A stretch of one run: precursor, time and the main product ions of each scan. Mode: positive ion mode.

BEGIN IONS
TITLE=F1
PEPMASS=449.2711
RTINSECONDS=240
99.0518 46
105.0430 554
119.0637 52
129.0453 55
134.0727 63
136.0377 61
137.0219 619
138.0237 46
151.0877 69
155.0826 103
164.0856 999
165.0901 215
194.1006 43
216.1650 46
234.1693 158
235.1720 48
264.1846 42
293.1997 137
295.2177 47
336.2083 315
337.2092 88
397.2647 42
414.2961 51
428.2919 62
431.2553 92
432.3082 89
433.3160 72
447.3032 49
END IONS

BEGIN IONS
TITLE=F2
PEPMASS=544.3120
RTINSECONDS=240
394.2512 92
395.2581 46
412.2650 999
413.2667 322
414.2736 58
542.3803 61
544.3106 153
END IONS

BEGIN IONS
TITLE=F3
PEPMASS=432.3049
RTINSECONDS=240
86.0299 62
97.0727 124
98.0321 446
105.0419 114
121.0773 56
126.0300 140
129.1024 82
137.0719 100
147.0572 177
165.0702 104
182.0970 57
216.1456 62
222.1329 124
228.1805 65
232.1170 310
250.1296 298
268.1399 317
277.2006 70
284.1728 151
286.1519 699
287.1587 103
295.2143 76
302.1863 81
380.2726 203
398.2824 521
399.2854 112
430.3091 999
432.3097 100
END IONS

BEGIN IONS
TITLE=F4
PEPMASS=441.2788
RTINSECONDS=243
81.0395 35
84.0149 31
95.0561 30
105.0428 67
110.0447 30
130.0258 79
132.0778 59
136.0400 54
148.0381 49
177.0690 32
194.0979 30
250.1648 69
268.1783 92
277.2063 32
341.1905 39
351.1716 37
375.2062 44
380.3107 64
389.2733 102
407.2679 36
409.3017 42
411.2547 45
421.3003 44
426.3107 35
438.2886 31
439.1187 60
439.3085 134
441.2766 999
END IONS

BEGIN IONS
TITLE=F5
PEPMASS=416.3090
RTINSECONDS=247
81.0399 36
105.0437 270
106.0465 33
113.0541 39
121.0765 44
125.0698 63
151.0833 33
204.1552 233
205.1582 55
218.1736 37
242.1615 34
245.0598 37
247.0704 50
257.0762 42
262.1642 43
302.2001 35
308.2200 38
351.1754 117
355.1469 35
369.1873 235
370.1906 64
387.2021 47
388.2058 50
396.2551 41
398.2899 34
399.2965 61
414.2909 155
416.3094 999
END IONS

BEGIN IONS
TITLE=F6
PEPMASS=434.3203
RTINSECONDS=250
79.0253 42
105.0426 999
106.0456 99
148.0891 122
214.1264 49
248.1841 78
276.1818 52
286.1669 96
302.1980 88
304.1805 124
311.2003 129
320.2101 57
329.2112 344
330.2146 46
389.2179 48
398.3001 76
416.3088 273
417.3098 91
432.3005 44
END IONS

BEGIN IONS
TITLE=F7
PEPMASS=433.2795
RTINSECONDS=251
105.0430 562
106.0461 30
109.0737 34
131.0636 24
144.0590 210
145.0620 37
148.0902 83
216.1561 26
230.1722 24
232.1937 30
234.1698 513
235.1716 64
248.1817 29
286.1680 120
287.1716 26
292.2173 120
302.2009 69
304.1779 128
305.1837 47
312.1820 42
320.2101 32
329.2132 36
336.2430 24
398.2931 44
415.2866 33
416.3094 218
417.3116 61
433.2804 999
END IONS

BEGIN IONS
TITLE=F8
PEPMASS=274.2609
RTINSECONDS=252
70.0338 35
71.0545 8
88.0466 95
102.0639 40
105.0420 10
106.0591 89
212.2207 15
230.2318 41
256.2494 191
257.2537 25
274.2608 999
END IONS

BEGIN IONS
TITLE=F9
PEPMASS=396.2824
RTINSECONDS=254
105.0429 999
106.0463 79
394.2637 59
396.2827 674
END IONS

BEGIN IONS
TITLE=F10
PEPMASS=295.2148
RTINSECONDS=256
79.0239 61
81.0039 82
81.0405 119
91.0257 110
93.0422 135
95.0207 146
95.0571 258
105.0428 96
107.0585 68
109.0738 109
119.0604 95
121.0766 72
123.0556 40
131.0618 68
133.0768 73
135.0937 67
137.0726 119
147.0941 40
151.0893 999
152.0932 86
161.1111 52
277.2030 90
295.2149 44
END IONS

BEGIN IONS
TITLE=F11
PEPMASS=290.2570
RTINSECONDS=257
81.0035 63
88.0462 133
95.0209 184
105.0426 62
118.0597 107
121.0781 41
131.0602 58
151.0891 999
165.1071 75
242.2329 716
243.2359 139
290.2561 240
END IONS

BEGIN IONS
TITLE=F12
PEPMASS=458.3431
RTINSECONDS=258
86.0660 56
97.0740 69
184.1153 60
194.0988 269
212.1108 462
213.1151 80
250.1656 620
251.1696 109
258.1204 74
266.1984 50
268.1768 999
269.1809 196
270.1917 124
277.2031 91
295.2145 143
311.2351 102
312.2074 63
314.1852 262
315.1885 58
362.3002 73
380.3092 567
381.3115 200
408.3032 88
412.3349 49
426.3153 351
427.3179 116
455.3228 59
458.3418 409
END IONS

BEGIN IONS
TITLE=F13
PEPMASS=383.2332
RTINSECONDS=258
315.1837 57
333.1951 135
351.1738 59
365.2210 999
366.2223 114
383.2325 962
END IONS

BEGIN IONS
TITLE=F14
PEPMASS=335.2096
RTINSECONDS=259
81.0388 45
84.0532 53
93.0386 47
95.0565 34
105.0434 115
109.0727 44
137.0213 66
145.0217 37
175.1294 34
232.1908 77
277.1636 65
287.2372 33
333.1609 40
333.1899 125
333.2198 66
335.2102 999
END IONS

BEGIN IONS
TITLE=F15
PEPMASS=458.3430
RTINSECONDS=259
151.0903 83
184.1135 65
194.0988 376
195.1022 64
196.1135 62
212.1112 558
213.1130 64
250.1654 663
251.1706 108
258.1209 61
268.1770 999
269.1813 204
270.1929 179
277.2025 119
286.1864 72
295.2139 153
311.2350 154
312.2069 87
314.1846 282
362.2960 79
369.1866 63
380.3078 559
381.3123 137
426.3156 347
427.3167 87
455.3206 116
456.3093 80
458.3418 277
END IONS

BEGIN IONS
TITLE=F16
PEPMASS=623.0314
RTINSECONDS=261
289.9303 61
291.9262 43
331.9424 99
351.9525 40
353.9479 38
393.9640 156
395.9589 48
413.9712 118
415.9647 104
455.9840 147
457.9800 40
475.9890 171
477.9854 318
540.0038 778
541.0077 70
558.0156 260
623.0317 999
END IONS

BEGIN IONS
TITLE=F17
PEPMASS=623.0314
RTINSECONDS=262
289.9306 68
293.1987 57
331.9446 138
351.9540 71
353.9464 44
393.9633 153
413.9698 116
415.9661 101
455.9815 159
457.9810 58
475.9885 191
477.9846 335
478.9841 43
540.0040 874
541.0081 92
558.0139 274
623.0318 999
END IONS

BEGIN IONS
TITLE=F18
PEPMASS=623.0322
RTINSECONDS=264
269.9238 43
287.9352 38
289.9328 41
331.9454 100
351.9508 70
353.9463 43
393.9634 213
395.9629 62
413.9707 133
415.9684 106
455.9833 158
457.9804 38
475.9890 185
477.9845 335
540.0040 839
541.0079 95
558.0168 267
623.0325 999
END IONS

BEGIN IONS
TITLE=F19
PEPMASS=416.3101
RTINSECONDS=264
79.0231 33
81.0407 45
105.0432 709
106.0459 55
109.0751 40
119.0591 37
125.0709 34
196.1152 199
197.1156 31
204.1568 48
214.1264 428
215.1313 100
218.1734 260
276.1807 73
286.1671 253
287.1716 51
304.1781 217
305.1840 89
396.2833 52
398.2971 382
399.3021 115
400.3090 31
414.2939 168
416.3101 999
END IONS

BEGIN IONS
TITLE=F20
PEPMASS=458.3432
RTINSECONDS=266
71.0542 193
81.0398 430
95.0565 234
109.0750 189
121.0761 189
145.0779 441
163.1270 186
165.1424 372
173.0767 242
194.0999 307
212.1087 417
225.1106 582
240.1433 282
243.1227 273
250.1653 484
268.1769 999
269.1815 193
270.1916 290
314.1882 369
380.3090 358
395.2871 286
413.2985 338
423.2823 518
424.2886 175
426.3141 274
455.3244 231
456.3062 218
458.3413 515
END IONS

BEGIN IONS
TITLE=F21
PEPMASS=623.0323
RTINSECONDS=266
289.9314 67
291.9249 39
331.9434 103
351.9514 70
393.9649 160
395.9626 40
413.9720 115
415.9658 119
455.9821 157
457.9786 43
475.9888 185
477.9863 344
478.9834 52
540.0034 821
541.0072 93
558.0165 258
620.4461 42
623.0320 999
END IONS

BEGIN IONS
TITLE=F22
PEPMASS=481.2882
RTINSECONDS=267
95.0523 6
105.0440 48
106.0467 6
123.0573 6
195.0788 10
234.1716 6
241.1547 6
250.1298 6
277.1339 7
279.0764 6
295.2140 12
296.1721 6
301.1295 9
335.2102 8
351.1750 7
369.2426 6
385.1899 6
387.2984 7
463.2850 10
465.2957 7
467.3581 10
478.2700 7
478.3324 9
478.3840 7
479.2808 18
479.3282 22
479.3829 11
481.2886 999
END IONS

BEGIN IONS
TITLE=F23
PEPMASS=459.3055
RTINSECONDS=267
71.0557 92
81.0407 89
95.0588 99
105.0421 99
109.0768 87
121.0776 77
144.0561 111
155.0842 67
165.1436 136
173.0763 101
210.0845 80
215.1288 81
225.1097 204
240.1434 112
243.1248 162
250.1684 98
261.1385 66
268.1768 149
367.1775 93
380.3065 77
395.2874 100
397.1888 171
413.2955 84
423.2809 107
424.2844 71
456.2983 142
457.2134 999
457.2931 210
END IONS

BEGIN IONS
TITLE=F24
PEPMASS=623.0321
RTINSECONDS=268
289.9307 47
331.9427 77
351.9514 72
353.9471 44
393.9625 164
413.9705 101
415.9656 121
455.9842 165
457.9802 45
475.9896 202
477.9844 315
540.0036 819
541.0084 87
558.0137 270
623.0322 999
END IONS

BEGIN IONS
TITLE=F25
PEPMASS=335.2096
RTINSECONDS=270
95.0555 37
96.0615 23
105.0442 31
109.0744 34
112.0875 48
156.0735 23
157.0817 26
158.9732 21
159.0933 27
203.0420 22
207.0809 29
211.0456 31
214.0138 24
231.0805 21
232.1908 44
243.0762 21
302.2621 27
317.1948 43
333.1619 32
333.1922 98
335.2090 999
END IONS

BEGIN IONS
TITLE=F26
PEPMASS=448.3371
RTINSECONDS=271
97.0731 78
105.0429 467
106.0463 42
214.1264 72
268.1563 84
286.1682 838
287.1703 181
302.1992 141
304.1794 999
305.1824 225
320.2115 52
398.2983 160
399.3000 49
416.3096 492
417.3132 163
448.3366 770
END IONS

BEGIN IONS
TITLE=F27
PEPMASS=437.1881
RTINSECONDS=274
105.0420 11
173.0861 13
199.1018 6
267.1712 6
303.1096 29
329.2521 6
341.2134 13
347.2622 8
379.2816 5
435.3523 27
437.1873 999
END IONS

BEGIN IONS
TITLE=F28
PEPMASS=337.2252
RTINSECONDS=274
195.0829 48
335.2091 999
337.2240 577
END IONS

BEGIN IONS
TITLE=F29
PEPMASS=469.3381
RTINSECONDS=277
105.0427 73
213.1219 29
341.2151 38
353.1914 22
365.2712 17
371.2054 18
439.3257 354
440.3302 100
469.3387 999
END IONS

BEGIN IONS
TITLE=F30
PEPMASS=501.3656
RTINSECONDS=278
105.0425 97
106.0467 19
120.9403 20
131.0256 46
140.0464 19
144.0764 15
194.9838 19
293.1991 16
335.2476 22
353.1930 16
359.2504 42
375.2562 15
455.2071 80
456.2138 35
469.3347 31
480.3263 54
481.3430 40
482.3388 21
498.3372 366
499.3438 249
501.3657 999
END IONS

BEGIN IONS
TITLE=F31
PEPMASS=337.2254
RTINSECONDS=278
84.0525 51
93.0426 44
112.0861 46
232.1904 115
296.2458 147
297.2497 47
319.2135 49
320.2496 69
335.2095 999
337.2249 666
END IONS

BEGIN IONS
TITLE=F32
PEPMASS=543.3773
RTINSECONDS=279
86.0687 17
104.0801 78
105.0431 48
124.9747 27
184.0540 389
185.0585 22
425.3091 38
443.3229 16
457.3389 21
481.2277 55
482.2334 35
524.3143 19
529.3820 31
541.3582 27
543.3766 999
END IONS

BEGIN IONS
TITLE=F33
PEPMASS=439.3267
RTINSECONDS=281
105.0419 7
173.0872 108
174.0932 20
185.0865 7
187.1031 8
198.0968 41
199.1028 12
201.1184 6
211.1070 6
212.1138 10
213.1214 40
214.1251 7
269.1876 10
283.2014 8
323.2013 5
341.2125 81
342.2155 22
343.2238 7
421.3173 6
437.1876 6
437.3112 16
439.3265 999
END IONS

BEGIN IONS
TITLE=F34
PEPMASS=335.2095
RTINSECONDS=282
162.0717 47
195.0811 66
202.0867 53
277.1620 51
280.0844 47
302.2563 71
333.1558 66
333.1962 124
335.2091 999
END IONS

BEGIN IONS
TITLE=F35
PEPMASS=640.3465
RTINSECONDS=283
122.0348 88
140.0474 113
152.0483 132
170.0606 63
188.0727 431
189.0760 48
206.0838 70
220.0202 102
294.0612 76
337.2640 999
338.2671 254
538.2911 164
539.2946 70
556.3020 346
557.3052 112
586.3130 55
604.3252 55
638.4556 56
END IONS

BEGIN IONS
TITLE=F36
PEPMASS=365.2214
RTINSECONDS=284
98.9477 62
101.0317 37
105.0411 38
119.0570 51
135.0896 40
329.2485 56
347.2600 179
348.2552 40
349.2432 41
351.1766 49
363.2006 84
363.2527 41
363.2944 51
365.2213 999
END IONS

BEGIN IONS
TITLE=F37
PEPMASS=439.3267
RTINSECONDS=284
81.0405 41
93.0415 44
95.0572 91
105.0428 152
109.0741 41
121.0752 40
123.0890 54
128.0458 388
135.0951 31
142.0616 56
149.1110 42
161.0853 669
161.1140 32
162.0894 70
173.0854 40
173.1106 48
208.1163 71
240.1446 546
241.1454 77
277.2041 73
279.2219 31
295.2152 130
421.3135 41
437.1888 97
437.3109 45
439.3262 999
END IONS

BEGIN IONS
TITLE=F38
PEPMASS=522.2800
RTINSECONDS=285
88.0102 82
95.0571 73
98.9567 96
106.0228 62
109.0743 42
154.9880 160
173.0009 165
263.2234 104
337.2641 999
338.2672 305
350.2603 128
351.2640 45
END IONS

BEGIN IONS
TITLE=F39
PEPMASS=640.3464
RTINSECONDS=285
122.0346 57
140.0469 93
152.0478 64
188.0726 310
206.0837 69
220.0207 69
294.0635 80
337.2639 999
338.2687 218
538.2910 149
539.2904 68
556.3013 343
557.3060 115
586.3124 66
END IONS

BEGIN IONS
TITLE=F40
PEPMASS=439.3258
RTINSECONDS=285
81.0399 104
95.0576 128
105.0423 67
107.0579 43
109.0749 70
137.1095 76
158.0715 97
161.0859 999
162.0890 110
173.1117 45
175.0998 117
279.2195 80
299.2449 51
378.2935 50
420.3175 40
437.1895 67
437.3420 305
439.3275 660
END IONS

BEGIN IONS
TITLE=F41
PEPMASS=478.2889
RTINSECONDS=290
95.0577 51
109.0741 45
154.9886 41
263.2228 57
306.2679 223
307.2719 45
337.2642 999
338.2677 257
END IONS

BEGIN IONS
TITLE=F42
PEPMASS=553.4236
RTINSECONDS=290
79.0253 201
81.0407 207
83.0556 207
95.0564 213
107.0586 680
121.0755 755
135.0929 999
145.0774 512
159.0928 236
163.0923 247
173.1112 352
185.1130 199
195.1231 249
197.1124 201
259.1885 205
277.2004 500
289.2027 197
293.2001 203
301.2025 261
377.2628 203
409.3015 209
411.2939 209
455.1868 201
471.3420 199
472.3468 211
473.1875 439
495.3017 298
551.3560 813
END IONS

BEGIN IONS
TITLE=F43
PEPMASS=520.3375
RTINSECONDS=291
86.0673 51
104.0800 237
124.9751 62
184.0542 999
185.0576 64
502.3259 45
520.3368 158
END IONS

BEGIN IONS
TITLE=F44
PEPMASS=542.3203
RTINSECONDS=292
86.0670 88
104.0800 591
105.0836 45
146.9592 257
184.0539 999
337.2654 114
483.2437 972
484.2478 269
485.2511 54
539.3836 120
540.3826 54
542.3214 127
END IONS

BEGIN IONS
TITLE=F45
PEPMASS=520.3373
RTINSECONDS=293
86.0668 63
104.0799 251
124.9751 62
184.0540 999
185.0560 78
502.3256 44
520.3365 138
END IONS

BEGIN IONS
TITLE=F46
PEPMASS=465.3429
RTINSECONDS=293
104.0676 6
105.0425 47
137.0208 7
137.0795 12
140.0459 6
249.1253 7
277.1762 9
283.1186 7
293.1993 9
355.2341 6
361.2796 22
389.2952 6
424.2791 7
431.3594 15
432.2556 8
463.2677 15
463.3846 42
465.3432 999
END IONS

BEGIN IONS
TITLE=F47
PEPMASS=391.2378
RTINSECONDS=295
95.0611 79
133.0365 48
145.0781 46
191.0885 49
276.1505 52
350.2684 77
353.1918 54
372.2783 76
391.2388 999
END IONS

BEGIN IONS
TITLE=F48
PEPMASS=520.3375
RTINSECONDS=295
86.0695 42
104.0799 210
124.9753 67
146.9576 61
184.0538 999
185.0539 54
313.2604 53
337.2651 46
339.2801 42
520.3363 163
END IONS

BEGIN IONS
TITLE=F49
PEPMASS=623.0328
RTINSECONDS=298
289.9299 47
331.9450 112
351.9529 72
353.9449 54
393.9641 179
413.9696 87
415.9677 108
455.9814 160
457.9783 40
475.9909 143
477.9850 283
540.0045 852
541.0054 95
558.0157 281
623.0317 999
END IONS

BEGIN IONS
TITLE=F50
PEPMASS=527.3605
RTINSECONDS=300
105.0432 39
121.0743 5
172.9996 6
214.1253 5
317.2010 9
337.2646 6
339.2810 27
340.2854 11
369.1864 5
423.2901 12
424.2985 7
473.1917 9
525.3642 105
527.3609 999
END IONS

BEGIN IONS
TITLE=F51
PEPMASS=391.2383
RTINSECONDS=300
93.0426 19
105.0432 48
121.0740 20
143.0642 22
157.0794 39
175.0945 21
181.0777 23
199.1294 23
236.1380 34
247.1346 31
261.1638 20
290.1963 22
333.1596 37
335.1804 21
351.1734 50
369.1895 60
373.2799 20
375.2352 20
391.2389 999
END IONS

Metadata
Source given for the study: Several mushrooms species
MS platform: impact HD
Sample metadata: setting: wild collected, mushroom festival, rural; extract: methanol; material: mushroom fruiting body tissue
Data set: Mount Pisgah Mushrooms 2019 Samples
Tags: Mushrooms, Mount Pisgah
MassIVE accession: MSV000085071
